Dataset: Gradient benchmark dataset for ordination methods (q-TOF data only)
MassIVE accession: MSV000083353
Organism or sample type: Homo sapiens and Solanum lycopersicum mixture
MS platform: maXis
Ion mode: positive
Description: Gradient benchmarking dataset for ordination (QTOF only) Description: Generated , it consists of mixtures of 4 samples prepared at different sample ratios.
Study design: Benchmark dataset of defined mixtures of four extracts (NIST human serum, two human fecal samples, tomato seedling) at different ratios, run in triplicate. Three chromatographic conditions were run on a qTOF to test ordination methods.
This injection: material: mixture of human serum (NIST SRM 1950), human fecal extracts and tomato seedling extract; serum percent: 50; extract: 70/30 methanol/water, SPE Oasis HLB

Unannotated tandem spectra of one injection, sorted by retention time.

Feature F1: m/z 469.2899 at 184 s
> 50 %: m/z 133.087
20–50 %: m/z 177.111, 89.061
5–20 %: m/z 437.231, 349.185, 393.206, 283.174, 391.195, 131.069, 134.091, 305.155, 222.143, 199.099, 221.138, 87.045, 265.167, 173.132, 301.253, 124.082, 233.159, 375.203, 113.062

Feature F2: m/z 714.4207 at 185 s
> 50 %: m/z 133.087, 177.113, 188.103, 166.092
20–50 %: m/z 221.139, 144.078, 89.060, 711.391, 283.175, 178.116, 712.403, 711.886
5–20 %: m/z 712.903, 210.118, 265.167, 117.094, 525.285, 287.146, 251.089, 175.099, 523.270, 177.062

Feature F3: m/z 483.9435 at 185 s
> 50 %: m/z 251.080, 133.088, 277.096, 177.114, 233.070
20–50 %: m/z 221.141, 482.264, 144.077, 207.055, 89.061, 283.176, 196.083, 481.929, 199.092, 174.074, 419.223, 321.117, 138.035, 257.050, 252.085, 437.234, 481.249

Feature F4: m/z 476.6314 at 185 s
> 50 %: m/z 133.088, 89.061
20–50 %: m/z 177.113
5–20 %: m/z 124.084, 251.076, 277.103, 239.154, 419.226, 131.071, 134.089, 283.175, 393.209, 287.140, 309.195, 371.223, 102.072, 221.134, 233.055, 305.157
≤ 5 %: m/z 161.135, 81.033, 139.057

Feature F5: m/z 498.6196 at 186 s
> 50 %: m/z 496.934, 496.602, 133.087, 177.114, 251.079
20–50 %: m/z 277.098, 207.054, 89.061, 221.139, 188.104, 240.115, 233.071
5–20 %: m/z 182.060, 218.095, 144.079, 482.256, 321.124

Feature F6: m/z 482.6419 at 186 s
> 50 %: m/z 133.087, 177.114
20–50 %: m/z 89.060
5–20 %: m/z 393.209, 349.183, 437.236, 221.141, 102.067, 134.089, 305.157, 463.251, 375.210, 239.151, 391.197, 199.095, 479.258, 261.132
≤ 5 %: m/z 347.171, 251.077, 350.182, 419.225, 124.081

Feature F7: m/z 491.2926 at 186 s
> 50 %: m/z 133.087, 177.113
20–50 %: m/z 196.086, 144.079
5–20 %: m/z 188.104, 481.263, 89.060, 221.139, 174.074, 277.098, 251.083, 331.176, 152.061, 283.177, 437.242, 199.095, 349.187, 287.151, 393.213, 207.055, 305.155, 479.244

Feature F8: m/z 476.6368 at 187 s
> 50 %: m/z 133.087, 89.061
20–50 %: m/z 177.114
5–20 %: m/z 87.044, 239.150, 131.073, 115.079, 134.091
≤ 5 %: m/z 159.099, 155.099, 90.065, 102.067, 80.056, 117.093, 221.138, 120.081, 178.115, 135.097, 283.177, 105.072, 146.099, 460.399

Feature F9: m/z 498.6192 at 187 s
> 50 %: m/z 177.114, 496.603, 133.088, 496.936, 277.095, 251.081
20–50 %: m/z 233.073, 144.079, 207.059, 218.099, 240.111, 89.061, 196.087, 160.047, 188.106, 147.040, 321.120, 221.141, 166.091

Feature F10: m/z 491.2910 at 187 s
> 50 %: m/z 133.087, 177.114
20–50 %: m/z 89.060, 251.086
5–20 %: m/z 199.096, 221.136, 349.181, 207.055, 391.194, 277.096, 463.244, 174.073, 435.223, 102.071, 375.198, 331.175, 175.100, 437.232, 481.261, 144.078, 365.147, 393.216

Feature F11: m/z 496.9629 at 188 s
> 50 %: m/z 133.088, 177.115, 251.081
20–50 %: m/z 277.098, 207.053, 89.061, 144.080, 196.088, 166.093, 240.113, 481.257, 221.142, 283.179, 218.099, 233.072, 147.041
5–20 %: m/z 138.032, 349.185, 178.116, 393.214, 437.235, 419.231

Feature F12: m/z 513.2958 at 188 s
> 50 %: m/z 511.612, 511.277, 177.113
20–50 %: m/z 133.086, 144.078, 251.082, 221.140
5–20 %: m/z 277.097, 507.282, 207.053, 188.103, 147.040, 233.071, 166.092, 196.088

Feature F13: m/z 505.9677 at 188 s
> 50 %: m/z 133.087, 177.114
20–50 %: m/z 89.061, 221.139, 144.079
5–20 %: m/z 481.256, 152.061, 283.174, 166.091, 196.085, 188.105, 174.073, 199.094, 251.083, 349.181, 391.193, 218.101, 331.171, 243.123, 479.245, 287.150, 419.221

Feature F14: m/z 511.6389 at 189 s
> 50 %: m/z 133.087, 177.113
20–50 %: m/z 144.079, 277.098, 166.092, 174.075, 251.079, 221.139, 196.087, 188.105, 89.061
5–20 %: m/z 233.070, 218.100, 240.113, 207.055, 152.062

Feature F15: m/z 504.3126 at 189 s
> 50 %: m/z 133.087, 177.114
20–50 %: m/z 89.060, 144.077, 221.139
5–20 %: m/z 251.082, 174.075, 196.087, 437.231, 393.210, 188.103, 152.061, 139.053, 102.070, 349.181, 479.246, 481.259, 131.069, 199.095, 331.173, 166.092, 207.055

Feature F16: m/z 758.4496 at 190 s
> 50 %: m/z 133.087, 177.115, 166.091, 144.080, 755.925
20–50 %: m/z 221.139, 89.063, 755.419, 188.102, 756.427, 283.178, 134.090, 178.117
5–20 %: m/z 701.403, 210.121, 523.275, 239.146, 569.315, 232.130, 254.143, 595.345, 745.421

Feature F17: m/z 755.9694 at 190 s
> 50 %: m/z 133.087, 177.115
20–50 %: m/z 188.106, 166.092, 144.079
5–20 %: m/z 221.139, 283.176, 210.118, 222.142, 89.061, 701.393, 239.151, 265.163, 613.349, 309.193, 232.130, 178.114, 331.172, 639.355
≤ 5 %: m/z 391.187, 611.321, 87.044

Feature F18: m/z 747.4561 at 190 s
> 50 %: m/z 133.086
20–50 %: m/z 177.113, 221.138, 89.061
5–20 %: m/z 87.045, 166.092, 178.121, 144.079, 239.150, 134.091, 283.181, 188.104, 595.331, 189.117, 655.349, 115.080, 705.977, 265.164, 481.271, 331.173, 117.091, 622.025

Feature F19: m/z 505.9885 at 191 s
> 50 %: m/z 133.087, 177.113
20–50 %: m/z 89.060
5–20 %: m/z 87.046, 102.068, 221.143, 175.095, 239.154, 124.081, 113.060, 159.102, 131.071, 117.091, 115.073, 178.117
≤ 5 %: m/z 134.089, 111.076, 195.124, 244.098, 283.166, 73.031, 146.094

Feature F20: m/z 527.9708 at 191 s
> 50 %: m/z 525.952, 526.285
20–50 %: m/z 133.087, 177.113, 144.078
5–20 %: m/z 188.105, 166.091, 277.098, 251.080, 233.071, 221.140, 89.059, 218.100, 283.176, 511.274, 240.111, 525.285

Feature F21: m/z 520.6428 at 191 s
> 50 %: m/z 133.087, 177.113
20–50 %: m/z 221.139, 174.074, 144.078, 89.060
5–20 %: m/z 481.261, 188.106, 283.175, 166.091, 437.235, 277.101, 199.096, 419.229, 251.083, 479.249, 218.102, 393.210, 196.086, 287.145, 210.117, 507.277

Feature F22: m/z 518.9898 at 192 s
> 50 %: m/z 133.087, 177.114
20–50 %: m/z 89.060
5–20 %: m/z 221.142, 196.087, 283.174, 251.080, 277.096, 166.092, 437.233, 188.105, 419.225, 174.075, 144.080, 393.212, 481.262, 102.071, 152.059, 178.113, 479.244, 331.176, 435.217

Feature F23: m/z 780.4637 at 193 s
> 50 %: m/z 133.088, 177.113
20–50 %: m/z 221.139, 188.106
5–20 %: m/z 283.174, 89.058, 777.437, 134.093, 622.042, 777.942, 166.089, 131.073, 375.203, 309.193, 232.131, 175.090, 239.142, 265.166, 419.221, 778.435, 525.304, 746.434

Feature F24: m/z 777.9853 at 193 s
> 50 %: m/z 133.088, 177.113
5–20 %: m/z 89.061, 239.155, 221.142, 188.109, 265.161, 117.092, 283.174, 144.079, 146.097, 745.422, 159.101, 175.093, 134.094, 290.097, 728.401, 131.067, 613.341, 622.041, 375.185
≤ 5 %: m/z 113.060

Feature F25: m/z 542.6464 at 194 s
> 50 %: m/z 540.962, 540.626
20–50 %: m/z 133.086, 177.114, 144.078
5–20 %: m/z 188.105, 166.092, 277.098, 221.140, 251.080, 210.117, 89.061, 207.054, 147.039, 321.120

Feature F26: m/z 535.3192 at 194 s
> 50 %: m/z 133.087, 177.113
20–50 %: m/z 221.140, 89.060, 166.091, 144.078
5–20 %: m/z 174.073, 188.105, 152.061, 283.176, 525.284, 287.148, 437.238, 199.095, 481.260, 375.196, 463.249, 240.112, 175.098, 349.187, 419.226, 331.171

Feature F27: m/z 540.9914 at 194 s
> 50 %: m/z 177.113, 133.087
20–50 %: m/z 144.078, 89.061, 221.140, 166.091, 277.096, 188.103
5–20 %: m/z 251.082, 207.056, 210.118, 138.035, 233.070, 160.047, 240.114, 479.248, 437.234

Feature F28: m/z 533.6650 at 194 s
> 50 %: m/z 133.087, 177.114
20–50 %: m/z 221.139, 144.079, 89.061
5–20 %: m/z 166.090, 199.096, 134.092, 174.075, 188.103, 283.178, 435.220, 437.237, 251.082, 481.260, 117.093, 525.285, 375.202, 243.120, 222.144, 479.247, 391.196

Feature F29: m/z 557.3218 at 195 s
> 50 %: m/z 555.638, 555.302
20–50 %: m/z 133.087, 177.113, 144.078, 166.091, 188.106
5–20 %: m/z 221.139, 89.061, 210.121, 232.132, 251.078, 207.055, 283.176

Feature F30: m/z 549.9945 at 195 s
> 50 %: m/z 133.087, 177.113
20–50 %: m/z 144.078, 166.092, 221.139, 188.104, 89.059, 283.174
5–20 %: m/z 174.076, 210.118, 525.284, 199.097, 393.214, 232.135, 481.264, 287.147, 375.201, 152.061, 243.122, 463.251, 178.116, 391.194

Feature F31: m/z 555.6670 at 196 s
> 50 %: m/z 133.087, 177.113, 144.078
20–50 %: m/z 166.092, 188.104, 221.139, 210.118, 89.060
5–20 %: m/z 232.131, 207.055, 283.176, 277.095

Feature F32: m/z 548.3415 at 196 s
> 50 %: m/z 133.087, 177.113
20–50 %: m/z 144.079, 221.139, 89.061, 166.091, 188.105
5–20 %: m/z 174.074, 283.177, 525.289, 196.087, 287.149, 243.122, 199.096, 481.261, 210.119, 152.060, 391.196, 393.209, 178.116, 175.099, 331.171

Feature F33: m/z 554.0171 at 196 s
> 50 %: m/z 133.087, 177.112
20–50 %: m/z 144.079, 166.091, 188.104, 89.061, 221.141
5–20 %: m/z 196.089, 251.083, 174.073, 210.120, 277.099, 283.174, 262.129, 147.043, 182.058, 207.058, 331.174

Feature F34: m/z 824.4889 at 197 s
> 50 %: m/z 177.113, 133.088
20–50 %: m/z 821.461, 188.108, 221.140, 822.482
5–20 %: m/z 166.087, 821.952, 283.171, 525.282, 89.052, 131.073, 239.151, 523.263, 134.090, 622.036, 157.087, 438.238, 274.162, 822.977, 815.461, 788.405

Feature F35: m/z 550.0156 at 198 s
> 50 %: m/z 133.087
20–50 %: m/z 89.061, 177.113
5–20 %: m/z 102.068, 221.140, 87.045, 131.072, 124.082, 175.098, 178.117, 239.149
≤ 5 %: m/z 113.058, 115.078, 117.091, 159.102, 134.091, 283.175, 219.121, 437.235, 111.072, 222.146, 80.055

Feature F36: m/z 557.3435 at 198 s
> 50 %: m/z 133.087, 177.114
20–50 %: m/z 89.060, 221.140
5–20 %: m/z 481.263, 349.185, 525.289, 102.069, 437.235, 124.082, 146.096, 393.210, 283.176, 144.078, 87.045, 243.121, 305.157, 178.117, 134.089, 175.096, 438.234, 507.275

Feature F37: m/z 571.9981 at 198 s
> 50 %: m/z 570.314, 569.979, 133.087, 177.114
20–50 %: m/z 144.078, 188.105, 166.092
5–20 %: m/z 221.141, 89.061, 232.131, 210.119, 147.039, 251.083, 283.174, 182.060

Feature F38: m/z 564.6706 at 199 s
> 50 %: m/z 133.087, 177.114
20–50 %: m/z 144.078, 89.061, 221.141
5–20 %: m/z 283.175, 188.104, 437.235, 166.092, 175.097, 174.076, 375.199, 199.095, 131.072, 435.214, 331.173, 196.086, 152.061, 525.286, 419.230, 251.082, 393.211

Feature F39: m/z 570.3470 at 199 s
> 50 %: m/z 133.087, 177.114
20–50 %: m/z 144.077
5–20 %: m/z 89.059, 221.139, 166.092, 188.103, 251.082, 525.293, 437.238, 283.174, 393.209, 146.097, 210.120, 481.259, 239.150, 178.117, 419.230, 375.198, 199.097, 349.187, 479.245

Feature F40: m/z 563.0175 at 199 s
> 50 %: m/z 133.087, 177.114
20–50 %: m/z 89.060
5–20 %: m/z 221.138, 102.069, 131.072, 117.093, 87.046, 239.150, 166.091, 525.297, 283.177, 115.078, 178.117
≤ 5 %: m/z 146.098, 134.093, 196.088, 265.165, 174.076, 391.189, 175.095, 277.100

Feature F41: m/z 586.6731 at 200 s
> 50 %: m/z 584.990, 584.654
20–50 %: m/z 177.113, 133.087, 144.079, 166.092, 188.105
5–20 %: m/z 221.139, 210.119, 89.061, 558.014, 232.133

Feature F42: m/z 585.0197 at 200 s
> 50 %: m/z 133.087, 177.113, 144.079, 166.092, 188.104
20–50 %: m/z 210.118, 221.139, 89.061
5–20 %: m/z 277.098, 558.018, 147.040

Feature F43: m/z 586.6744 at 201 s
> 50 %: m/z 584.654, 584.990, 133.087, 177.114
20–50 %: m/z 144.079, 188.105, 166.091
5–20 %: m/z 221.139, 89.059, 558.017, 210.118, 232.134, 251.079, 569.314, 233.072, 254.143

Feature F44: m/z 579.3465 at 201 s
> 50 %: m/z 133.087, 177.114
20–50 %: m/z 221.139
5–20 %: m/z 89.060, 144.078, 283.178, 188.105, 569.312, 166.092, 196.087, 178.117, 309.191, 199.095, 481.261, 437.238, 174.073, 124.080, 134.091, 239.151, 391.192, 463.250, 182.060

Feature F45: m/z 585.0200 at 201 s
> 50 %: m/z 133.087, 177.114
20–50 %: m/z 144.078, 166.093, 221.139, 188.108, 558.017
5–20 %: m/z 283.176, 89.062, 525.288, 569.308, 178.117, 146.096, 210.119, 393.208, 199.097, 277.096, 182.061, 124.082, 375.199, 207.058, 437.235

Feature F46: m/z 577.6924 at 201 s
> 50 %: m/z 133.087, 177.113
20–50 %: m/z 221.139
5–20 %: m/z 89.059, 87.044, 175.098, 102.068, 283.174, 131.069, 134.092, 144.077, 166.094
≤ 5 %: m/z 188.104, 124.083, 178.118, 287.146, 463.255, 569.319, 375.199, 567.302, 437.238, 331.175

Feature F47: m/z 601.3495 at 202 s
> 50 %: m/z 599.662, 599.328, 133.087
20–50 %: m/z 177.114, 144.079, 166.092, 188.105
5–20 %: m/z 210.117, 221.140, 89.061, 283.176, 147.040, 232.130, 277.097, 375.202

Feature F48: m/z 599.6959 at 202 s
> 50 %: m/z 133.088, 177.114, 144.079
20–50 %: m/z 166.092, 188.105, 221.140
5–20 %: m/z 210.118, 89.061, 283.179, 232.131, 254.143, 287.147, 251.083

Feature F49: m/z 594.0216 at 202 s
> 50 %: m/z 133.087, 177.113
20–50 %: m/z 221.141, 89.060, 144.079, 166.090, 188.105
5–20 %: m/z 283.178, 174.077, 210.116, 393.213, 175.096, 481.262, 349.187, 331.173, 567.291, 569.320, 135.103, 419.227, 437.239, 265.167, 525.290

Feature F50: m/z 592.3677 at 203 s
> 50 %: m/z 177.114, 133.087
20–50 %: m/z 89.060, 221.139, 144.077
5–20 %: m/z 166.091, 283.174, 188.103, 375.204, 178.117, 131.072, 525.290, 175.097, 210.113, 569.314, 174.074, 349.186, 287.146, 523.266, 393.213, 437.237, 196.087

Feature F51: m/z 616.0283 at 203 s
> 50 %: m/z 614.004, 133.087, 614.342, 177.113, 166.091, 188.106, 144.078
20–50 %: m/z 210.117, 232.133, 221.141, 89.062
5–20 %: m/z 251.083, 243.122, 569.319, 254.148

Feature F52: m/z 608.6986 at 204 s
> 50 %: m/z 177.113, 133.087
20–50 %: m/z 221.139, 166.091, 283.178, 144.077
5–20 %: m/z 89.060, 188.105, 210.118, 131.072, 331.171, 375.204, 243.123, 174.073, 569.311, 199.094, 265.166, 277.096, 479.242, 525.289, 481.262, 393.204

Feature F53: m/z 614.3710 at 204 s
> 50 %: m/z 177.113, 133.087, 166.091
20–50 %: m/z 144.079, 188.104, 221.139, 89.061, 210.118
5–20 %: m/z 232.132, 283.175, 254.143, 507.280, 199.096

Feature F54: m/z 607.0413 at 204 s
> 50 %: m/z 177.113, 133.087
20–50 %: m/z 221.141, 188.105, 89.061, 283.175, 166.092
5–20 %: m/z 144.078, 199.095, 210.118, 437.235, 569.319, 178.119, 174.074, 435.222, 287.147, 481.260, 393.205, 175.095, 131.070, 152.061, 102.069

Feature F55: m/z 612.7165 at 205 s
> 50 %: m/z 133.088, 177.114
20–50 %: m/z 166.092, 221.139, 188.105, 144.078, 89.060, 210.117
5–20 %: m/z 134.091, 251.074, 375.201, 254.147, 283.181, 243.120, 463.260, 175.097, 551.311, 569.320, 179.116, 199.095, 331.179, 233.069

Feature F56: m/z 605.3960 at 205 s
> 50 %: m/z 133.087, 177.114
20–50 %: m/z 89.060, 221.141, 283.180
5–20 %: m/z 437.234, 102.070, 87.045, 175.094, 339.219, 117.092, 349.184, 393.212, 569.320, 340.221, 525.297, 481.242, 331.159, 595.333, 239.149, 391.198, 463.256

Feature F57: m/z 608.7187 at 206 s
> 50 %: m/z 133.088
20–50 %: m/z 177.114, 89.061
5–20 %: m/z 180.104, 102.069, 221.140, 87.045, 134.089, 283.176, 111.074, 124.079
≤ 5 %: m/z 117.092, 239.150, 303.171, 159.102, 155.104, 178.114, 131.070, 358.192, 115.077, 80.054, 219.126

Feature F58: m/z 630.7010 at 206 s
> 50 %: m/z 133.087, 177.114, 188.105, 629.015, 166.092, 144.078
20–50 %: m/z 628.680, 221.139, 210.116, 283.178, 89.060
5–20 %: m/z 435.224, 613.345, 391.196, 287.148, 239.145, 243.124, 419.226

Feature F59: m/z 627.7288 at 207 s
> 50 %: m/z 133.087, 177.113
20–50 %: m/z 221.139, 625.035, 624.028, 144.080, 166.093, 283.176
5–20 %: m/z 188.105, 89.061, 199.093, 569.316, 349.188, 525.291, 331.161, 437.239, 613.343, 168.107, 309.191, 232.131, 102.069, 626.038

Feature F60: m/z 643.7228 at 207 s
> 50 %: m/z 177.114, 133.086, 602.024, 166.092, 144.077
20–50 %: m/z 188.106, 283.176, 210.117, 221.138, 254.147
5–20 %: m/z 199.098, 89.061, 309.185, 569.316, 160.051, 147.042, 174.071, 243.121

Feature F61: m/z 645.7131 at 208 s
> 50 %: m/z 177.112, 133.086, 188.106, 644.026, 643.688, 144.079
20–50 %: m/z 221.140, 166.093, 283.174, 643.354, 232.130, 210.117, 507.274, 182.057, 204.072
5–20 %: m/z 419.225, 551.309, 239.152, 613.331

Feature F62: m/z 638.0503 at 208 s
> 50 %: m/z 133.086, 177.113
20–50 %: m/z 221.139, 283.176, 602.026, 188.103, 144.079
5–20 %: m/z 166.092, 437.236, 178.115, 134.091, 89.062, 243.125, 287.149, 175.102, 393.208, 199.094, 321.121, 331.172, 582.023, 309.183, 87.048

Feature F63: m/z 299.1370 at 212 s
> 50 %: m/z 107.049, 133.066
20–50 %: m/z 145.068
5–20 %: m/z 105.069, 245.096, 146.069, 134.070, 248.080, 159.082, 155.062, 103.055, 217.097, 131.085, 202.078, 220.089, 161.061, 263.109, 106.078
≤ 5 %: m/z 131.047, 169.068, 115.046, 108.047
